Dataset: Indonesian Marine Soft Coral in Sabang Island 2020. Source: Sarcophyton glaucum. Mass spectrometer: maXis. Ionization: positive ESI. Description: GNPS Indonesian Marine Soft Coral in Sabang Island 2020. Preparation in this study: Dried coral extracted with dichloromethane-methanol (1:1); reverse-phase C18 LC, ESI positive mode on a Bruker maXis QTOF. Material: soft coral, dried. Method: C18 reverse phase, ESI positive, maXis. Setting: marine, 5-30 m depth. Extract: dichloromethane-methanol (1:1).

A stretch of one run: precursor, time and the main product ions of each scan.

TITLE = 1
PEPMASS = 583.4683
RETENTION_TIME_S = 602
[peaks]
(583.4686,999)
(581.4515,383)
(325.2041,184)
(580.4386,135)
(327.2205,108)
(329.2364,52)
(326.2115,39)
(328.2214,36)
(580.6453,31)
(330.2372,23)
(558.0072,17)
(328.1910,17)
(159.0966,15)
(285.2093,15)
(145.0796,14)
(327.1803,13)
(581.6376,13)
(329.2046,13)
(581.2729,12)
(95.0567,12)
(121.0777,12)

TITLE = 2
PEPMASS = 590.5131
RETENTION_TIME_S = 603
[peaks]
(280.2512,999)
(257.2128,470)
(274.2408,458)
(554.4891,296)
(275.2256,252)
(587.5499,225)
(81.0407,224)
(587.4637,214)
(145.0793,211)
(173.1131,195)
(281.2548,186)
(555.4979,161)
(95.0581,156)
(258.2158,151)
(292.2523,149)
(588.4628,144)
(119.0611,139)
(109.0768,125)
(159.0954,123)
(131.0623,112)
(147.0977,111)
(121.0763,102)
(123.0934,95)
(179.1609,92)
(133.0779,91)
(536.4805,90)
(231.1947,87)
(245.2115,85)

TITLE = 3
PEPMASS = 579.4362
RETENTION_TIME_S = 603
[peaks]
(579.4377,999)
(325.2048,445)
(577.4200,165)
(327.2205,107)
(323.1878,107)
(145.0804,58)
(326.2101,55)
(576.4148,37)
(81.0417,33)
(107.0613,33)
(285.2120,32)
(171.0926,31)
(159.0987,30)
(135.0942,25)
(147.0971,24)
(173.1150,23)
(267.1975,23)
(123.0928,23)
(263.1068,23)
(197.1142,21)
(91.0257,21)
(109.0781,21)
(105.0419,19)
(217.1053,19)
(93.0437,18)
(282.2678,18)
(324.1897,18)
(539.4385,18)

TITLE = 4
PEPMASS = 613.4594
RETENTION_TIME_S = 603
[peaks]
(613.4658,999)
(611.4452,352)
(325.2039,345)
(327.2203,192)
(326.2078,146)
(359.2174,124)
(592.5991,42)
(200.1482,38)
(355.2151,37)
(345.1978,36)
(355.1785,35)
(611.3401,34)
(357.1949,34)
(357.2307,33)
(360.2220,31)
(344.2219,29)
(328.2239,29)
(610.5119,29)
(95.0588,28)
(152.0120,28)
(151.0903,28)
(174.1141,27)
(297.1904,26)
(195.0815,26)
(282.2695,26)
(235.1204,25)
(610.4460,25)
(555.4025,24)

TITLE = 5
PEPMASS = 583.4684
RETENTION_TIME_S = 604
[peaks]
(583.4680,999)
(581.4508,290)
(325.2036,117)
(327.2198,92)
(580.4396,63)
(285.2066,40)
(328.2239,25)
(267.1978,24)
(326.2077,22)
(580.6364,22)
(159.0953,16)
(329.2345,14)
(329.2010,14)
(147.0953,14)
(558.0123,13)
(321.2346,12)
(169.0815,12)
(286.2094,11)
(581.6487,11)
(327.1848,10)
(211.1330,10)
(119.0597,9)
(121.0804,9)
(581.3049,9)
(161.1100,9)

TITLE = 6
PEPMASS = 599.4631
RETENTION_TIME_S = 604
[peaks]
(599.4636,999)
(597.4478,788)
(341.2015,212)
(343.2169,138)
(596.4424,65)
(342.2027,56)
(344.2203,39)
(345.2284,38)
(487.3710,31)

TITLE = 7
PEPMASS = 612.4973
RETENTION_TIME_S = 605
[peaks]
(612.4950,999)
(325.2043,942)
(327.2196,386)
(609.4484,261)
(359.2178,256)
(326.2057,213)
(328.2246,134)
(355.2196,132)
(595.4366,107)
(609.6774,104)
(551.4489,100)
(609.3396,94)
(553.4269,92)
(341.2010,89)
(610.4495,88)
(357.1951,85)
(310.2966,83)
(610.3411,75)
(353.2020,69)
(161.1137,67)
(259.1530,59)
(323.1927,59)
(356.2612,59)
(608.6742,56)
(329.2383,56)
(295.1444,54)
(135.0936,53)
(239.2220,53)

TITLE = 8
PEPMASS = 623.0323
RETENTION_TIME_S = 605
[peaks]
(623.0317,999)
(540.0040,918)
(477.9868,329)
(558.0167,302)
(393.9641,217)
(475.9909,195)
(455.9829,187)
(415.9680,130)
(413.9713,122)
(541.0058,109)
(262.2407,108)
(351.9526,104)
(331.9437,99)
(289.9317,72)
(457.9821,53)
(559.0181,41)
(333.9375,41)
(353.9493,41)
(373.9561,41)
(329.9502,40)
(478.9891,40)

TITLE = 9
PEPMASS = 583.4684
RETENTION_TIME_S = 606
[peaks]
(581.4531,999)
(325.2037,935)
(583.4681,724)
(327.2191,411)
(326.2088,207)
(107.0600,155)
(580.4424,97)
(328.2225,97)
(267.1991,84)
(159.0962,61)
(133.0784,55)
(173.1118,45)
(95.0586,40)
(329.2314,38)
(285.2085,37)
(121.0766,35)
(185.1167,35)
(183.1017,35)
(145.0802,33)
(284.2259,33)
(161.1110,32)
(147.0960,32)
(119.0620,30)

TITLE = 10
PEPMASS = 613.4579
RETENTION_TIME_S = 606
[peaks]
(613.4608,999)
(611.4567,205)
(325.2043,190)
(327.2173,87)
(326.2083,70)
(359.2188,59)
(569.4530,37)
(355.2225,31)
(610.4703,29)
(357.2331,21)
(328.2285,19)
(357.1990,19)
(610.6790,17)
(360.2238,15)
(144.0779,15)
(159.1005,15)
(313.2018,14)
(297.1946,14)
(343.2186,13)
(161.0772,13)
(282.2679,13)
(553.4095,12)
(610.4148,12)
(611.3469,12)
(417.3259,11)
(207.0817,11)
(610.3615,11)
(300.1886,10)

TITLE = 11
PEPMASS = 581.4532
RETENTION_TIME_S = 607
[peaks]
(325.2047,999)
(581.4529,939)
(579.4370,395)
(326.2079,205)
(327.2190,135)
(107.0602,126)
(159.0966,71)
(578.4432,64)
(267.1981,51)
(173.1146,48)
(211.1324,47)
(133.0788,47)
(121.0759,45)
(95.0586,40)
(147.0950,40)
(145.0803,33)
(323.1903,33)
(119.0617,33)

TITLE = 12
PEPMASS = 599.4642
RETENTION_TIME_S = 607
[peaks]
(599.4644,999)
(597.4489,378)
(343.2150,225)
(341.2005,79)
(344.2165,41)
(345.2278,25)
(596.4420,24)
(431.3448,12)
(581.4527,12)

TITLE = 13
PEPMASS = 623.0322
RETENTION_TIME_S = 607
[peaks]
(623.0314,999)
(540.0046,796)
(477.9860,239)
(558.0173,234)
(475.9905,146)
(393.9647,140)
(455.9831,130)
(415.9671,97)
(541.0104,92)
(413.9718,81)
(331.9449,78)
(262.2405,68)
(289.9320,50)
(457.9807,47)
(351.9522,41)
(353.9485,37)
(291.9282,35)

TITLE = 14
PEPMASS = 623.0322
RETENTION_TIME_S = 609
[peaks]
(623.0314,999)
(540.0046,846)
(477.9872,267)
(558.0150,250)
(393.9646,179)
(475.9883,168)
(455.9830,139)
(541.0052,114)
(413.9704,113)
(415.9680,102)
(307.1936,90)
(331.9451,82)
(351.9522,63)
(457.9781,52)
(353.9502,51)
(289.9331,50)
(262.2414,50)
(269.9247,48)
(125.9675,41)
(290.9151,40)
(559.0165,40)
(333.9394,40)
(373.9588,38)
(563.4374,38)
(369.1978,38)

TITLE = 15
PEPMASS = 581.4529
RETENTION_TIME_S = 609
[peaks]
(579.4380,999)
(581.4519,853)
(325.2047,404)
(327.2199,350)
(578.4458,168)
(323.1891,97)
(326.2072,88)
(328.2235,70)
(267.1987,64)
(133.0788,58)
(109.0757,53)
(119.0614,52)
(145.0791,40)
(95.0607,36)
(579.3197,35)
(105.0426,34)
(121.0760,34)
(578.6705,30)

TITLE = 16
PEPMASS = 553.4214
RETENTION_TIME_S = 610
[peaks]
(553.4225,999)
(550.6276,247)
(536.5029,164)
(518.4899,113)
(551.6312,112)
(297.1723,59)
(284.2845,52)
(537.5082,51)
(325.2062,43)
(266.2737,40)
(519.4929,37)
(252.2205,32)
(264.2551,26)
(235.1901,23)
(538.5134,20)
(296.3221,17)
(282.2686,16)
(500.4737,15)
(302.2947,13)
(551.4108,13)
(301.2035,13)
(109.0752,13)
(123.0918,11)
(217.1783,10)
(119.0613,10)
(550.5583,10)
(145.0816,9)
(299.1857,9)

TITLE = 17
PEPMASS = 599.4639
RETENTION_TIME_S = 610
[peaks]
(599.4638,999)
(597.4474,252)
(343.2159,181)
(341.1991,93)
(583.4675,32)
(344.2194,32)
(487.3736,23)
(553.4547,22)
(342.2030,21)
(347.2146,20)
(147.0948,20)
(345.2282,16)
(596.4607,16)
(539.4387,14)
(488.3733,13)
(473.3954,12)
(584.4727,11)
(582.4573,10)
(325.2062,10)
(315.1836,10)
(541.4117,9)
(171.0956,8)
(119.0584,8)
(581.4550,8)
(179.1228,8)

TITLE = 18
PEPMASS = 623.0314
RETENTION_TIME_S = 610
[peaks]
(623.0311,999)
(540.0031,800)
(477.9855,316)
(558.0138,267)
(475.9902,147)
(455.9836,135)
(393.9633,134)
(413.9732,122)
(415.9679,105)
(331.9431,90)
(351.9510,88)
(541.0045,86)
(369.1966,59)
(289.9327,58)
(457.9787,52)
(307.1914,47)
(125.9675,45)
(269.9236,43)
(621.4532,43)
(353.9475,41)
(395.9601,40)
(329.9500,40)
(373.9590,38)
(159.0957,37)
(333.9414,35)

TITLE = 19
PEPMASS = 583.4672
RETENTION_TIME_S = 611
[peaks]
(583.4666,999)
(581.4511,926)
(325.2043,321)
(580.4396,291)
(327.2202,244)
(326.2085,102)
(328.2226,83)
(580.6350,51)
(329.2046,31)
(329.2340,30)

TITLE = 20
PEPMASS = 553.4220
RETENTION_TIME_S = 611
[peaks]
(536.5020,999)
(518.4896,586)
(553.4201,473)
(550.6274,431)
(284.2831,366)
(537.5036,361)
(252.2191,306)
(519.4938,280)
(266.2722,205)
(551.6299,165)
(235.1916,89)
(500.4796,87)
(294.2318,72)
(95.0583,64)
(285.2890,60)
(488.4830,58)
(217.1784,53)
(296.3213,46)
(508.5055,42)
(501.4869,41)
(109.0757,40)
(111.0913,39)
(97.0753,36)
(538.5125,36)
(267.2755,35)
(107.0596,35)
(325.2113,34)
(302.2930,34)

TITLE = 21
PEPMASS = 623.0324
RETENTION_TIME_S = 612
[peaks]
(623.0311,999)
(540.0045,751)
(477.9857,244)
(558.0145,225)
(393.9639,163)
(475.9876,148)
(455.9831,141)
(415.9669,114)
(413.9705,107)
(541.0060,92)
(307.1931,78)
(331.9454,67)
(563.4421,59)
(565.4584,54)
(395.9606,50)
(351.9501,49)
(621.4454,42)
(289.9305,41)
(564.4459,37)
(559.0145,37)
(478.9839,35)
(269.9246,33)
(329.9492,33)
(333.9415,33)

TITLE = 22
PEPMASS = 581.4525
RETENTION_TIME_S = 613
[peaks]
(581.4520,999)
(579.4382,753)
(325.2040,238)
(327.2204,112)
(323.1890,77)
(326.2087,39)
(161.1111,27)
(328.2242,26)
(177.0709,24)
(119.0621,23)

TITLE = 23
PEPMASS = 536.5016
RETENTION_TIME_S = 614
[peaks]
(262.2402,999)
(263.2438,208)
(280.2513,169)
(250.2389,82)
(281.2549,46)
(518.4916,30)

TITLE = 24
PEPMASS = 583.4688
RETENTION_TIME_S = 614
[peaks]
(583.4681,999)
(581.4519,326)
(327.2196,92)
(580.4407,88)
(325.2051,54)
(262.2388,18)
(323.1878,18)
(328.2242,18)
(326.2069,15)
(581.2793,15)
(580.6335,14)
(329.2016,14)
(558.0242,14)
(161.1113,12)
(329.2309,12)
(324.1900,11)
(121.0786,10)

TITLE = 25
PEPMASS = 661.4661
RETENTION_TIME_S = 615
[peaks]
(661.4662,999)
(658.5051,421)
(659.4991,416)
(225.0618,227)
(601.4467,122)
(489.3179,113)
(602.4425,96)
(549.3350,68)
(207.0455,64)
(175.1294,60)
(173.1125,57)
(355.1931,55)
(159.0968,53)
(550.3441,52)
(558.4877,52)
(546.3749,49)
(361.2620,45)
(599.4734,45)
(490.3085,42)
(369.3409,41)
(535.3758,37)
(327.2191,37)
(547.3738,36)
(117.0498,34)
(341.1964,33)
(409.2616,32)
(377.1893,32)
(147.9912,31)

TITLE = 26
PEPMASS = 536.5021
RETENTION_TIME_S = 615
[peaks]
(262.2402,999)
(280.2510,183)
(263.2433,183)
(250.2404,69)
(282.2677,42)
(281.2556,38)
(256.2505,35)

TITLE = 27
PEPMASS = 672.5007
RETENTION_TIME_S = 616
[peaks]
(416.2530,999)
(672.5016,925)
(352.2540,367)
(417.2552,277)
(608.4983,255)
(609.5011,176)
(669.5074,160)
(353.2569,101)
(670.5163,82)
(669.5880,69)
(218.1363,62)
(418.2569,57)
(611.4941,57)
(610.5115,45)
(613.4794,43)
(284.1835,38)
(612.4708,38)
(175.1285,32)
(179.1236,31)
(189.1461,30)

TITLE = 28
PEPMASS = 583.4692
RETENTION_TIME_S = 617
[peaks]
(583.4688,999)
(327.2207,50)
(581.4525,42)
(580.4404,13)
(328.2248,9)
(325.2037,8)
(299.1850,6)

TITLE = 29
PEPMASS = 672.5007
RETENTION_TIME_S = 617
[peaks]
(672.5007,999)
(416.2538,819)
(352.2544,515)
(608.5010,245)
(417.2585,200)
(609.5012,137)
(353.2550,109)
(611.4946,65)
(669.5896,64)
(418.2550,61)
(669.5065,58)
(610.5023,53)
(670.5103,49)
(218.1356,45)
(150.0681,39)
(533.4600,37)
(354.2724,35)
(381.3454,35)
(385.2260,35)
(613.4761,31)
(149.1118,31)
(284.1842,31)
(612.4777,30)

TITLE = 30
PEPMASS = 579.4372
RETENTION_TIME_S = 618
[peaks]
(579.4373,999)
(323.1892,322)
(327.2213,309)
(325.2041,280)
(577.4232,267)
(324.1897,66)
(326.2063,64)
(321.1747,63)
(563.4489,58)
(121.0770,57)
(161.1133,47)
(93.0434,37)
(282.2649,34)
(147.0954,33)
(564.4419,28)
(299.1918,28)
(576.4180,27)
(151.0900,25)
(161.0735,25)
(328.2247,25)
(105.0454,24)
(203.1624,24)
(107.0589,23)
(305.2371,22)
(577.3671,22)
(171.0956,22)
(229.1781,21)
(81.0398,21)
